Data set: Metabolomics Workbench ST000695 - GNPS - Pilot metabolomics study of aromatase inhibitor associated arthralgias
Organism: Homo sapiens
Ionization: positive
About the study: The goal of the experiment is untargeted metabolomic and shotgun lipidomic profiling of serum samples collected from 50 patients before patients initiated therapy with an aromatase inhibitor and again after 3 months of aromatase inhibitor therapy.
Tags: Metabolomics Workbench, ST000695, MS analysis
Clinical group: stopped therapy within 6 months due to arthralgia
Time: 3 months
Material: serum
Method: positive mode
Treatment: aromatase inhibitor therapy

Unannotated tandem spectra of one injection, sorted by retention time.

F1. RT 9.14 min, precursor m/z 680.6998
59.0635:54 369.3547:148 439.1942:84 495.2661:200 551.3299:247 607.3836:485 662.6439:36 663.4498:999 680.6957:402

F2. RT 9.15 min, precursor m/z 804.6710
184.0730:131 493.4225:117 495.4365:70 521.4570:58 573.4854:137 575.5007:167 601.5172:39 621.4808:54 745.4646:38 804.6800:999

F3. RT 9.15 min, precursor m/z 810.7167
184.0733:642 495.4348:125 523.4670:175 537.4504:386 551.5013:178 565.4795:275 593.5110:98 627.5238:85 751.5582:116 810.7075:999

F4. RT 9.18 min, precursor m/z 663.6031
59.0627:219 369.3542:63 495.2641:504 551.3103:112 551.3372:133 607.3915:390 628.6110:157 628.6354:262 645.6432:68 663.6013:999

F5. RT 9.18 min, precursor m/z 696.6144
381.3184:146 395.3099:122 397.3338:271 423.3458:246 537.4778:391 563.4985:221 581.5506:162 591.5275:222 678.6661:175 696.6068:999

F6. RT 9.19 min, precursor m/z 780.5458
184.0759:26 521.4536:95 549.4847:525 577.5178:61 597.4921:87 712.3700:29 721.4752:102 745.6187:84 763.6146:27 780.5455:999

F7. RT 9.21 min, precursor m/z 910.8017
577.5129:381 593.5143:383 611.4613:221 619.5242:519 716.5846:750 852.6891:215 875.7573:398 893.7167:378 893.7650:228 910.7904:999

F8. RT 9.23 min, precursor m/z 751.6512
59.0638:104 453.4128:10 710.3798:129 749.2133:13 751.6473:999

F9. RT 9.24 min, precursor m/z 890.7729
573.4869:168 575.5007:281 577.5137:72 599.4993:257 601.5172:167 837.7285:58 855.7385:999 873.7419:46 890.7745:741

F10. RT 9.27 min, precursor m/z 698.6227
281.2802:53 300.2982:49 360.3531:413 369.3489:300 369.3661:38 439.3747:144 453.3875:102 467.4095:50 481.4194:115 640.6224:999

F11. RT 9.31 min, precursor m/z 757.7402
100.1126:247 184.0689:38 337.2435:53 338.2327:38 338.2565:15 355.2524:49 356.2490:32 697.5845:194 697.6206:19 757.7342:999

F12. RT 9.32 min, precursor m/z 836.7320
523.4719:79 537.4459:200 549.4862:129 551.5008:47 563.4620:323 565.4763:65 577.5146:88 591.4943:109 819.7042:85 836.7275:999
